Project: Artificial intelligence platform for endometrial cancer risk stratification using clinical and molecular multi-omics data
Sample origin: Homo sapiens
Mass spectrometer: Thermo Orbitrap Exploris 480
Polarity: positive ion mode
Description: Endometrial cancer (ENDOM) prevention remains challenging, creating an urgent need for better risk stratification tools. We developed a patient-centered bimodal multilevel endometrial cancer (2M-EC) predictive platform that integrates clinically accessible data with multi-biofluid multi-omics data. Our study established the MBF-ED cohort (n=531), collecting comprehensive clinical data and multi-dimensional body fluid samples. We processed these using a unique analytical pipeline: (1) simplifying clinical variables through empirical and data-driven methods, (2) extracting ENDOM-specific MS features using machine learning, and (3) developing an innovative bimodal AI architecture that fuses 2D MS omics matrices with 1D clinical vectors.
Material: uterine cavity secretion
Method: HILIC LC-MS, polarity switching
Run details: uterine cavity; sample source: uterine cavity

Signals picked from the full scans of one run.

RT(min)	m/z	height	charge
5.43	200.122	1.2e6	1
5.43	245.125	1.1e6	-
5.43	838.914	6.8e5	-
5.43	153.088	6.3e5	-
5.43	325.148	6.2e5	-
5.43	250.117	6.1e5	-
5.43	146.081	6.1e5	-
5.43	538.139	4.7e5	-
5.43	518.270	4.1e5	-
5.43	157.061	3.9e5	-
5.43	252.096	3.9e5	-
5.44	255.146	2.2e6	1
5.44	277.097	1.7e6	-
5.44	128.071	1.7e6	-
5.44	299.078	1.5e6	-
5.44	315.053	1.2e6	-
5.44	156.077	1.1e6	-
5.44	130.086	8.8e5	-
5.44	430.158	8.4e5	-
5.44	164.092	7.0e5	-
5.44	322.055	5.2e5	-
5.44	306.081	4.8e5	-
5.44	420.015	4.6e5	-
5.44	272.107	4.5e5	-
5.44	968.884	4.2e5	-
5.44	276.145	4.1e5	-
5.44	101.071	3.8e5	-
5.45	600.468	1.8e6	-
5.45	644.495	1.6e6	-
5.45	247.177	9.1e5	-
5.45	628.499	5.6e5	-
5.45	198.087	5.6e5	-
5.45	524.130	4.3e5	-
5.45	100.076	3.9e5	-
5.46	287.245	5.8e5	-
5.47	204.103	1.7e6	-
5.47	463.979	7.2e5	-
5.47	479.953	6.8e5	-
5.47	495.926	4.2e5	-
5.48	144.102	3.7e6	-
5.48	184.072	2.7e6	-
5.48	169.986	2.0e6	-
5.48	110.071	7.9e5	-
5.48	167.032	7.8e5	-
5.48	316.983	7.5e5	-
5.48	185.960	6.2e5	-
5.49	146.053	1.3e6	-
5.49	332.956	4.8e5	-
5.49	444.271	4.1e5	-
5.51	688.520	2.8e6	1
5.51	644.494	2.5e6	-
5.51	556.442	2.5e6	-
5.51	600.468	2.4e6	1
5.51	732.546	2.2e6	-
5.51	776.573	1.9e6	-
5.51	512.416	1.5e6	-
5.51	760.579	1.2e6	-
5.51	820.599	1.1e6	-
5.51	584.474	6.2e5	-
5.51	117.068	3.8e5	-
5.52	205.120	4.3e6	-
5.52	226.105	1.2e6	-
5.52	102.091	7.7e5	-
5.52	100.112	6.7e5	-
5.53	936.953	4.2e5	-
5.54	287.245	5.5e5	-
5.55	262.165	4.8e6	1
5.55	112.051	2.3e6	-
5.55	102.091	1.0e6	-
5.55	328.031	9.3e5	-
5.56	306.049	1.8e6	-
5.56	204.083	6.4e5	-
5.56	204.161	5.3e5	-
5.57	176.128	1.2e6	-
5.57	350.013	4.3e5	-
5.57	538.138	4.3e5	-
5.58	360.057	5.0e5	-
5.58	397.080	4.6e5	-
5.59	112.087	2.1e6	-
5.59	127.050	4.1e5	-
5.61	184.133	2.0e6	-
5.61	175.119	1.9e6	-
5.61	266.091	4.1e5	-
5.61	99.055	3.9e5	-
5.62	188.128	2.2e6	-
5.62	160.097	9.8e5	-
5.62	517.117	9.2e5	1
5.62	307.044	6.1e5	-
5.62	274.140	4.4e5	-
5.62	529.299	4.1e5	2
5.62	555.074	4.0e5	-
5.63	523.127	1.7e6	1
5.63	161.038	7.0e5	-
5.63	181.009	4.1e5	-
5.64	539.100	2.8e6	1
5.64	216.098	8.4e5	-
5.64	174.124	6.1e5	-
5.64	554.112	4.3e5	-
5.64	204.143	4.1e5	-
5.65	333.145	8.1e5	1
5.66	112.087	2.9e6	-
5.66	85.076	1.8e6	-
5.66	88.076	1.7e6	-
5.67	282.120	1.4e6	1
5.67	186.113	8.1e5	-
5.67	326.182	4.4e5	-
5.67	476.203	4.2e5	1
5.68	83.061	8.5e5	-
5.70	361.140	2.7e6	1
5.70	120.102	2.4e6	-
5.70	293.064	1.1e6	-
5.70	325.993	6.2e5	-
5.71	246.109	4.2e6	1
5.71	277.090	1.5e6	-
5.71	124.087	1.2e6	-
5.71	511.106	6.1e5	1
5.71	168.077	5.3e5	-
5.72	204.117	2.6e6	-
5.72	206.023	2.4e6	-
5.72	127.098	1.5e6	-
5.72	104.071	1.1e6	-
5.72	269.125	7.9e5	-
5.72	247.094	6.1e5	-
5.72	160.060	5.9e5	-
5.73	396.213	2.0e6	1
5.73	288.038	1.4e6	-
5.73	310.020	1.2e6	-
5.75	218.102	1.7e6	1
5.75	88.076	1.4e6	-
5.75	288.101	6.0e5	-
5.75	262.129	5.3e5	-
5.76	138.074	7.4e5	-
5.76	195.123	4.9e5	-
5.76	188.176	4.8e5	-
5.77	215.139	4.3e5	-
5.78	252.078	3.2e6	-
5.78	124.039	9.3e5	-
5.78	189.076	4.3e5	-
5.80	98.071	1.6e6	-
5.80	256.082	4.2e5	-
5.81	502.106	2.6e6	1
5.81	644.494	1.7e6	1
5.81	732.546	1.5e6	1
5.81	688.520	1.4e6	1
5.81	556.442	1.4e6	1
5.81	776.573	1.0e6	1
5.81	820.599	7.9e5	1
5.81	594.323	5.8e5	1
5.81	628.500	5.6e5	-
5.81	864.625	4.8e5	1
5.81	161.092	4.5e5	-
5.81	564.081	4.2e5	-
5.81	716.552	4.2e5	-
5.81	584.473	4.1e5	-
5.81	760.580	4.0e5	1
5.81	638.349	4.0e5	-
5.82	600.468	1.8e6	1
5.82	512.416	1.2e6	1
5.82	417.198	1.0e6	1
5.82	468.389	8.0e5	-
5.82	540.447	5.5e5	-
5.82	672.526	5.1e5	-
5.83	186.106	3.4e6	-
5.83	111.055	7.9e5	-
5.83	217.118	7.1e5	-
5.83	281.114	4.5e5	-
5.83	148.097	4.3e5	-
5.83	253.081	4.1e5	-
5.84	112.087	3.3e6	1
5.84	143.082	2.4e6	1
5.84	550.297	6.8e5	1
5.84	190.144	6.0e5	-
5.84	101.071	3.8e5	-
5.85	99.092	2.0e6	-
5.85	208.118	1.2e6	-
5.85	601.319	8.0e5	1
5.85	506.271	7.9e5	1
5.85	397.219	7.6e5	-
5.85	97.076	4.4e5	-
5.86	479.151	2.9e6	1
5.86	85.076	2.6e6	-
5.86	148.043	2.0e6	-
5.86	495.129	1.4e6	1
5.86	347.124	1.3e6	1
5.86	76.076	5.4e5	-
5.86	288.254	5.0e5	-
5.87	267.089	4.3e6	1
5.87	457.169	2.5e6	1
5.87	208.170	1.9e6	-
5.87	462.245	1.0e6	1
5.87	360.057	6.4e5	-
5.87	194.118	4.8e5	-
5.87	229.089	4.6e5	-
5.87	100.076	4.4e5	-
5.88	542.099	1.4e6	1
5.88	164.082	6.1e5	-
5.88	411.163	6.0e5	1
5.88	361.139	6.0e5	-
5.88	335.999	5.3e5	-
5.90	182.093	4.7e6	1
5.90	147.022	2.4e6	-
5.90	236.150	9.6e5	-
5.90	187.108	9.3e5	-
5.90	338.075	7.4e5	-
5.90	114.055	7.1e5	-
5.90	269.040	6.8e5	-
5.90	101.017	5.8e5	-
5.91	174.087	4.1e6	1
5.91	128.071	3.7e6	1
5.91	226.119	3.3e6	1
5.91	227.114	3.0e6	1
5.91	558.072	1.6e6	1
5.91	254.108	1.5e6	2
5.91	169.134	1.3e6	-
5.91	204.098	1.3e6	-
5.91	256.141	1.2e6	-
5.91	247.058	1.2e6	-
5.91	291.134	9.5e5	1
5.91	166.086	9.5e5	1
5.91	418.218	8.5e5	1
5.91	617.180	7.7e5	1
5.91	113.107	6.9e5	-
5.91	270.182	5.7e5	-
5.91	82.065	5.6e5	-
5.91	295.129	4.7e5	-
5.91	98.984	4.2e5	-
5.91	376.031	3.9e5	-
5.91	334.140	3.8e5	-
5.92	253.109	1.9e6	2
5.92	102.091	1.9e6	-
5.92	129.066	6.9e5	-
5.92	351.973	4.9e5	-
5.93	644.494	1.3e6	-
5.93	688.520	1.0e6	-
5.93	732.547	9.7e5	-
5.93	374.192	9.1e5	1
5.93	74.097	5.1e5	-
5.94	146.118	1.6e6	-
5.94	144.102	1.1e6	-
5.94	160.097	9.0e5	-
5.94	164.128	6.6e5	-
5.94	367.946	5.6e5	-
5.94	75.055	4.6e5	-
5.94	195.994	4.2e5	-
5.95	186.113	4.1e6	1
5.95	274.093	1.1e6	1
5.95	174.149	3.9e5	-
5.96	231.145	9.5e5	-
5.96	330.059	7.8e5	-
5.96	561.072	4.5e5	-
6.00	96.928	2.4e6	-
6.00	368.014	4.8e5	-
6.01	160.902	2.5e6	-
6.01	436.726	6.2e5	-
6.01	298.814	5.0e5	-
6.01	354.780	4.4e5	-
6.01	162.899	4.4e5	-
6.01	277.105	4.2e5	-
6.02	370.754	4.4e6	-
6.02	316.785	2.3e6	-
6.02	454.698	2.1e6	-
6.02	508.666	2.1e6	-
6.02	590.612	2.0e6	1
6.02	468.731	1.3e6	-
6.02	414.762	1.3e6	-
6.02	510.664	1.2e6	-
6.02	606.643	1.0e6	-
6.02	646.578	7.0e5	-
6.02	728.524	6.3e5	1
6.02	690.588	5.5e5	-
6.02	648.577	5.3e5	-
6.02	232.842	4.7e5	-
6.02	744.555	4.5e5	-
6.02	786.565	4.4e5	-
6.03	234.917	4.8e6	1
6.03	452.699	4.2e6	-
6.03	412.764	2.8e6	-
6.03	126.022	2.0e6	-
6.03	372.752	1.8e6	-
6.03	550.677	1.8e6	-
6.03	180.872	1.8e6	-
6.03	192.907	1.2e6	-
6.03	330.819	1.2e6	-
6.03	84.911	1.1e6	-
6.03	552.676	1.0e6	-
6.03	566.708	9.1e5	-
6.03	688.589	8.5e5	-
6.03	510.742	7.8e5	-
6.03	608.641	7.6e5	-
6.03	372.829	6.9e5	-
6.03	648.653	6.6e5	-
6.03	428.796	5.6e5	-
6.03	396.790	5.2e5	-
6.03	332.817	4.6e5	-
6.03	86.909	4.5e5	-
6.03	512.740	3.9e5	-
6.04	332.894	1.8e6	-
6.04	281.900	1.5e6	-
6.04	501.898	8.1e5	-
6.04	290.884	7.8e5	-
6.04	539.854	7.0e5	-
6.04	214.084	5.6e5	-
6.04	608.718	5.4e5	-
6.04	568.707	5.4e5	-
6.04	311.911	5.3e5	-
6.04	456.696	5.2e5	-
6.04	334.892	5.1e5	-
6.04	201.934	4.6e5	-
6.04	650.655	4.6e5	-
6.04	788.564	4.0e5	-
6.05	156.042	2.2e6	1
6.05	461.964	1.2e6	1
6.05	470.729	6.6e5	-
6.05	205.989	6.2e5	-
6.05	505.210	5.5e5	-
6.05	599.875	5.2e5	-
6.05	243.945	4.4e5	-
6.05	677.766	3.9e5	-
6.06	168.033	2.2e6	-
6.06	499.920	5.6e5	-
6.06	110.027	5.4e5	-
6.07	126.022	2.8e6	-
6.07	308.020	2.2e6	1
6.07	252.054	1.7e6	-
6.07	348.013	4.3e5	-
6.09	401.942	8.7e5	-
6.09	230.079	6.0e5	-
6.09	290.010	5.0e5	-
6.09	234.043	4.3e5	-
6.09	282.120	4.2e5	-
6.11	213.098	7.7e5	-
6.11	132.066	6.8e5	-
6.11	86.060	3.9e5	-
6.12	176.870	2.0e6	-
6.12	176.865	6.6e5	-
6.13	192.123	4.3e6	-
6.13	222.941	8.9e5	-
6.13	178.879	6.6e5	-
6.13	260.897	6.3e5	-
6.14	665.424	4.7e6	1
6.14	577.371	4.3e6	1
6.14	709.450	3.8e6	1
6.14	533.345	3.8e6	1
6.14	753.476	3.2e6	1
6.14	489.319	3.1e6	1
6.14	165.967	2.4e6	-
6.14	797.502	2.4e6	1
6.14	445.293	1.8e6	1
6.14	841.528	1.8e6	1
6.14	605.403	1.2e6	-
6.14	693.455	1.2e6	-
6.14	737.481	1.1e6	-
6.14	649.428	1.1e6	-
6.14	561.376	9.3e5	1
6.14	885.554	9.0e5	-
6.14	781.507	7.1e5	-
6.14	517.350	6.6e5	-
6.14	644.495	6.1e5	-
6.14	600.468	5.5e5	-
6.14	825.534	5.3e5	-
6.14	473.324	5.1e5	-
6.14	357.240	4.1e5	-
6.15	118.086	2.4e6	1
6.15	172.031	2.1e6	-
6.15	483.813	1.5e6	-
6.15	171.036	1.2e6	-
6.15	132.070	7.0e5	-
6.15	154.020	4.8e5	-
6.16	471.801	4.2e5	-
6.17	195.977	2.4e6	-
6.17	509.757	4.8e5	-
6.19	120.066	2.3e6	-
6.19	245.945	1.9e6	-
6.19	74.060	1.8e6	-
6.19	102.055	1.2e6	-
6.19	182.058	1.2e6	-
6.19	485.811	6.2e5	-
6.19	539.779	5.4e5	-
6.19	265.954	4.9e5	-
6.19	197.976	3.9e5	-
6.20	263.955	2.1e6	-
6.20	114.066	1.6e6	-
6.20	133.074	1.5e6	-
6.20	401.867	9.8e5	-
6.20	263.147	8.0e5	-
6.20	377.014	6.3e5	-
6.20	621.724	5.0e5	1
6.20	178.086	3.9e5	-
6.20	175.119	3.9e5	-
6.21	144.102	2.6e6	-
6.22	186.149	4.1e5	-
6.23	163.109	5.7e5	-
6.26	841.528	4.5e6	1
6.26	693.455	3.4e6	-
6.26	885.553	3.2e6	-
6.26	649.428	3.2e6	-
6.26	445.292	3.0e6	-
6.26	561.376	2.5e6	-
6.26	556.442	1.5e6	-
6.26	473.323	1.1e6	-
